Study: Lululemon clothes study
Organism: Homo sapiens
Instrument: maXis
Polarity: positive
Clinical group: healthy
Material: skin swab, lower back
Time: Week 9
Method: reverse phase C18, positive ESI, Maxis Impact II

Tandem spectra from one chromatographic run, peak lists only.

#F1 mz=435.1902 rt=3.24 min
93.0428:97 105.0356:91 107.0488:318 108.0532:89 122.0663:94 133.0640:138 137.0757:83 139.0520:238 145.0962:83 165.0903:94 165.1338:86 167.1179:89 191.1186:83 196.1342:94 198.1082:89 204.1065:86 209.1302:89 217.0839:83 225.1431:89 269.1209:86 303.1704:86 331.9911:108 357.1616:97 381.2270:86 411.1330:91 417.1594:86 433.2244:155 435.1904:999

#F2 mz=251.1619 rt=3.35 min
82.0687:80 93.0677:74 99.0493:80 101.0632:80 107.0843:69 115.0949:66 125.0991:141 135.1194:88 139.0355:77 139.0881:96 143.1071:64 146.0764:135 147.0577:69 150.0919:64 153.1004:64 157.1008:61 161.0593:64 167.0817:77 179.0127:61 181.0595:66 183.1800:61 185.0336:61 188.1101:72 209.1530:80 234.0453:66 235.0914:85 243.1378:130 251.1624:999

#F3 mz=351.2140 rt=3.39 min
93.0717:82 100.0649:74 143.1097:66 151.0990:82 153.0947:111 203.0638:161 207.1192:84 209.1159:90 222.0978:95 227.1268:79 235.0979:90 246.1409:76 249.1494:71 259.0534:84 261.1378:87 265.1436:74 277.1051:84 292.0672:82 309.0169:69 313.1558:74 317.1673:100 318.6622:111 331.1935:111 333.2022:145 334.1778:87 334.1989:87 349.2000:208 351.2142:999

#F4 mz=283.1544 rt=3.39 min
93.0679:284 109.1115:266 110.0726:275 111.0778:321 113.0595:330 125.0948:321 135.1133:293 137.0968:266 147.0869:266 153.0919:266 163.0827:348 177.0971:330 181.1054:376 181.1241:302 192.0945:321 193.1199:293 205.1236:293 208.1695:284 209.1130:266 223.1398:632 228.0822:312 240.1570:266 247.1730:266 248.1634:312 265.1457:687 266.1706:339 281.1676:275 283.1581:999

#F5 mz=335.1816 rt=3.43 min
135.0801:555 139.0764:462 142.0299:666 145.0888:500 167.0719:999 167.0941:648 168.0690:500 169.0774:500 176.0736:740 179.1273:481 181.0274:536 181.0476:462 183.1153:518 189.0454:536 189.0920:536 195.1286:648 199.0677:500 216.0726:462 217.0954:611 241.1205:611 250.1434:462 262.1102:611 262.1554:777 271.1598:481 300.1954:592 316.1887:574 319.1560:518 333.0462:500

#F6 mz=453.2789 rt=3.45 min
95.0530:141 125.1056:118 139.0480:90 151.0398:86 155.0704:83 178.1289:90 182.0548:109 189.0972:106 205.0630:93 211.0781:106 237.0861:112 239.1666:86 240.1501:99 251.1424:112 255.1792:83 281.1500:115 308.1834:90 318.1104:96 319.0630:99 380.2545:90 393.2274:90 399.2305:86 408.2077:106 417.1520:90 434.2130:147 435.2690:154 451.2594:435 453.2777:999

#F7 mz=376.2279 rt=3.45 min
97.0281:305 109.0675:410 139.0714:358 141.0562:358 161.1299:326 167.0728:999 171.0665:368 175.0854:315 175.1092:683 178.0651:358 187.0652:379 188.0705:337 191.1401:368 192.9892:305 205.0887:326 212.0949:315 214.1241:305 218.0791:315 219.1067:368 223.0597:421 236.1426:305 265.0876:400 316.2130:326 323.0953:379 324.1773:347 343.2160:484 355.1011:421 358.1586:326

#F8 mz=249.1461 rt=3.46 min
93.0696:162 114.9731:89 117.0947:154 121.0496:113 145.1056:109 159.0815:93 165.0926:142 172.0528:97 176.0594:146 185.0499:138 221.0925:93 231.1629:142 247.0505:138 249.1447:999

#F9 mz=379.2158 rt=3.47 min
121.0649:255 141.0940:225 143.1070:240 151.1086:225 175.1121:225 181.0863:263 183.1072:225 191.1569:240 193.0947:293 195.0923:255 196.0670:240 200.0918:240 203.1230:225 214.1565:233 255.0841:240 265.1226:263 269.1500:233 278.1532:300 298.0771:240 321.0979:233 327.2759:300 328.2278:263 336.2156:248 343.2165:233 363.2576:248 377.1911:526 377.2475:308 379.2185:999

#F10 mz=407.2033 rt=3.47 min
91.0576:181 109.0698:212 121.0649:171 141.0940:181 143.0689:145 170.0577:155 171.0850:160 173.0992:228 177.0597:150 181.0461:155 183.0734:160 183.1045:160 187.0055:155 197.0834:191 213.1231:150 221.1339:181 237.0865:140 246.1373:212 247.1444:186 249.1508:254 287.2032:166 290.0791:145 304.1904:150 325.0676:145 389.1880:383 399.1674:150 405.1883:166 407.2054:999

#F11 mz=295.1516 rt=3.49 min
105.0704:204 115.0416:204 119.0858:278 134.0523:204 149.0947:259 155.1081:240 159.1194:222 165.0903:231 165.1236:250 173.0943:204 173.1519:259 176.1125:240 194.0842:240 211.0701:240 217.1309:296 231.1391:222 231.1663:240 234.1157:268 236.1250:287 237.0746:240 240.1416:250 241.0776:324 251.1211:333 257.1115:250 276.1412:305 276.2008:222 293.1709:240 295.1540:999

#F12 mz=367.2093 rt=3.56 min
106.0667:156 121.1022:177 127.0782:177 141.0893:193 145.0961:161 147.0795:156 165.0876:187 173.0915:182 181.0838:250 183.1033:494 191.1075:291 199.0980:166 204.1001:182 229.0726:166 249.1441:265 250.1183:208 280.1531:286 281.1507:187 292.1622:161 307.1547:265 313.1868:219 347.1787:177 349.1526:156 349.2047:187 349.2357:182 360.7042:182 365.1974:437 367.2119:999

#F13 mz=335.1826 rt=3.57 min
121.0606:241 127.1141:181 137.0990:188 149.0569:194 157.0461:215 159.1368:248 176.0728:241 179.1061:181 179.1354:228 181.1320:194 187.1174:208 191.0772:174 216.1078:194 240.0920:228 245.0889:201 248.1004:235 266.1041:194 277.1181:174 279.1574:181 289.0966:201 301.1245:235 301.1521:215 305.1257:181 317.2238:174 318.1786:181 319.1942:215 333.1760:168 335.1842:999

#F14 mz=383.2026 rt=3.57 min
90.9836:232 109.0636:246 119.0184:260 123.0427:232 124.0533:218 141.0941:260 147.0795:289 166.0922:211 173.1230:211 182.1251:232 191.1441:450 193.1502:232 194.1339:232 201.0961:317 202.0574:253 215.1311:274 229.0726:218 235.1221:281 247.0632:267 281.1573:253 290.2162:289 349.2049:267 363.1707:218 366.2026:408 367.2695:246 381.1806:359 381.2199:464 383.2015:999

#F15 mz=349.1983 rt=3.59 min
91.0537:152 95.0551:136 97.1008:128 99.0433:116 121.1021:128 125.0956:144 133.0669:112 137.0965:136 151.1134:128 163.1129:108 171.1032:116 173.0441:124 176.0752:136 189.0858:140 189.0955:108 190.0762:124 193.0807:124 196.1311:108 211.1350:165 212.0893:140 241.1946:108 297.1459:116 305.1357:124 313.1223:128 313.1641:301 331.1904:205 333.2022:169 349.1982:999

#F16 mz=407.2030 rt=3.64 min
109.0697:170 111.0482:141 126.0833:141 139.1139:124 146.0956:133 151.1109:133 165.0926:141 167.0687:141 171.1103:129 191.0804:145 204.1431:191 209.0896:137 213.1114:149 226.0681:137 226.7873:141 233.1199:129 238.1516:133 251.1026:129 251.1282:365 265.1386:191 293.1361:249 331.1747:133 349.1945:129 389.1921:178 391.2146:129 397.6806:162 405.1880:141 407.2045:999

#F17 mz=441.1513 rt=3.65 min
86.0950:212 99.0116:212 109.0967:331 129.0545:225 133.0715:205 140.0809:199 151.1060:218 157.1033:192 166.9967:225 167.1022:225 175.1225:225 187.0953:199 205.0547:192 207.1389:205 215.1309:284 221.1457:318 225.1050:344 235.1114:192 267.1606:218 307.1812:199 346.1224:205 395.2234:218 404.2283:205 405.2516:278 407.2047:212 427.1999:205 439.2755:311 441.1530:999

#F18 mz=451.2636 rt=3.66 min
109.0635:125 157.1058:166 158.0357:142 217.1540:146 226.0861:146 239.0817:146 245.1367:187 291.0703:142 293.1737:125 295.1515:171 304.9236:158 310.2077:150 349.3011:150 386.1688:125 391.2061:191 391.3006:129 412.0777:137 417.2142:129 431.2184:129 433.2264:225 434.1803:142 434.2617:125 435.2253:125 435.2757:171 445.1792:129 449.2118:320 449.2549:304 451.2675:999

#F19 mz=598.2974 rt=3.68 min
99.0413:189 154.1023:173 164.0476:184 167.0682:243 177.1125:162 184.0737:999 185.0731:189 188.0689:173 193.0824:254 203.1001:178 211.0898:184 223.0152:173 247.0909:173 250.0706:167 269.0746:167 279.0537:167 279.1236:184 285.1042:194 365.1879:167 369.2331:162 441.1710:184 443.1978:167 451.1824:184 481.2729:200 580.3205:238 595.3446:173 596.3506:200 598.3032:545

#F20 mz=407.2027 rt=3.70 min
95.0531:260 129.1111:205 140.0833:294 167.1125:219 171.0928:205 173.0966:198 176.1017:233 184.1164:212 221.0874:274 224.0963:233 227.1316:329 240.1380:246 245.1404:240 249.1615:287 251.1239:622 252.1410:226 254.1054:240 264.1485:240 265.1393:329 283.1709:205 309.1547:219 371.1953:246 373.1868:267 392.1875:212 405.1854:404 405.2447:205 405.2861:205 407.2059:999

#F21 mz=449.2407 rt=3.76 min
107.0906:288 109.1052:288 193.0809:248 207.1001:248 218.1543:248 227.1259:616 228.1279:400 235.1316:272 237.1102:304 245.1368:999 277.1678:240 287.1527:847 289.2319:264 293.1365:248 303.0350:240 331.1931:248 333.2548:248 335.1811:519 336.2207:264 356.2323:336 366.2434:240 391.2576:248 413.2211:616 431.2244:775 431.3015:288 446.2349:272 447.1960:392 449.2421:687

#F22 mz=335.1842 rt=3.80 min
95.0862:121 97.0675:100 105.0723:121 110.0579:96 111.0924:96 133.0900:117 134.0590:96 150.0554:109 159.1167:96 161.0948:100 176.0685:130 197.0891:142 199.1381:117 207.1104:105 209.0840:155 246.1062:138 251.1682:105 255.1161:180 255.1447:125 275.1655:134 275.2052:96 281.1372:121 301.1417:121 301.2177:109 317.1740:134 328.1702:167 333.1967:113 335.1874:999

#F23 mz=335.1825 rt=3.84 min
85.0414:55 97.1029:47 108.0884:59 115.1121:79 135.1105:59 137.0618:51 137.0967:99 161.0924:49 167.0705:109 184.0734:67 206.0429:75 213.1467:57 222.0740:75 229.1270:63 255.1163:57 256.1658:69 281.1808:53 291.0775:57 292.1215:59 299.1708:75 300.1129:49 302.1934:47 307.0525:49 314.1208:61 317.2097:47 319.1884:55 320.0856:57 335.1833:999

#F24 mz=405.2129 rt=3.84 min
95.0805:211 125.0987:385 133.0664:205 137.1364:236 143.0739:248 153.0932:267 166.0923:180 175.0991:310 189.1122:205 199.1010:292 200.1033:192 203.0737:192 213.1117:211 217.1096:465 227.1301:999 228.0520:236 231.1228:416 239.1642:186 241.1053:211 245.1409:565 247.1479:192 263.1045:205 358.1106:211 362.1278:205 369.1855:242 371.2227:335 387.1977:372 403.2204:329

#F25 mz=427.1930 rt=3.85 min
83.0490:223 85.0653:223 109.0699:210 123.0452:210 127.1142:250 183.1344:210 185.0845:223 201.0792:217 223.1377:335 225.1069:361 227.1286:204 227.1657:237 231.0361:223 237.1727:237 259.0899:210 309.2374:210 325.1039:223 344.1768:237 381.1700:217 382.2425:243 390.1990:223 393.2339:243 407.2616:210 410.2289:230 411.1838:256 425.2175:821 425.2519:276 427.1975:999

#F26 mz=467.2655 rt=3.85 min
87.0865:153 123.0686:202 133.0901:186 135.0825:186 139.0495:169 163.0725:180 165.1338:158 193.1336:169 203.1829:158 206.1201:175 221.1608:164 223.1555:175 224.0638:186 229.0184:186 250.1531:164 251.1242:164 253.0878:164 267.1220:186 288.0885:164 296.1894:164 366.1561:158 407.2188:311 423.2501:169 431.2853:169 443.1527:158 449.2409:235 465.2454:999 467.2657:928

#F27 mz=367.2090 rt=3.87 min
85.0633:227 95.0512:220 95.0862:235 111.0776:227 119.0856:242 127.1117:272 135.0754:242 153.1300:212 179.1033:227 183.0937:227 199.1407:235 203.1059:204 210.1218:235 221.1605:235 231.1507:310 249.1238:212 265.1561:220 266.1428:265 267.1574:235 269.1957:212 287.1964:280 308.1837:272 323.1996:242 349.2193:212 350.2025:265 365.1921:590 365.2341:288 367.2112:999

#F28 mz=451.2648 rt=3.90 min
84.0524:132 95.0842:120 109.0655:120 159.1165:187 164.0757:140 175.0487:120 185.1108:120 191.1100:152 202.1037:140 223.1331:148 245.1353:120 247.1286:140 257.1556:117 261.1310:175 283.1071:124 298.0941:136 320.0886:140 333.1645:124 343.1840:124 349.1894:136 389.2311:120 393.2265:190 413.2125:144 432.2326:276 433.2529:210 435.2572:136 449.2491:999 451.2621:797

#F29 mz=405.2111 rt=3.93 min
82.0741:493 103.0569:507 105.0732:507 107.0822:521 139.1135:449 162.0489:434 163.0747:565 179.1138:608 189.1139:565 197.1112:405 215.0899:463 227.1309:753 235.1676:405 244.1323:463 246.1372:449 258.1593:536 263.1266:420 278.0932:434 282.1295:478 289.1367:507 331.1130:652 355.1151:521 363.2194:550 373.2282:434 374.1438:449 385.2255:999 388.2730:420 403.2558:608

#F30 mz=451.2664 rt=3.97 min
111.0776:117 167.1049:125 175.1147:129 176.0832:121 186.7796:140 192.1136:129 206.0941:125 218.1442:129 220.1460:133 223.0944:121 227.0725:133 227.1235:129 235.0884:144 250.0961:164 293.1262:137 335.1795:144 379.2034:125 395.2462:140 415.2332:238 419.2400:133 421.1832:125 431.2400:152 433.2774:222 434.2653:164 435.2451:129 449.2147:410 449.2492:379 451.2661:999
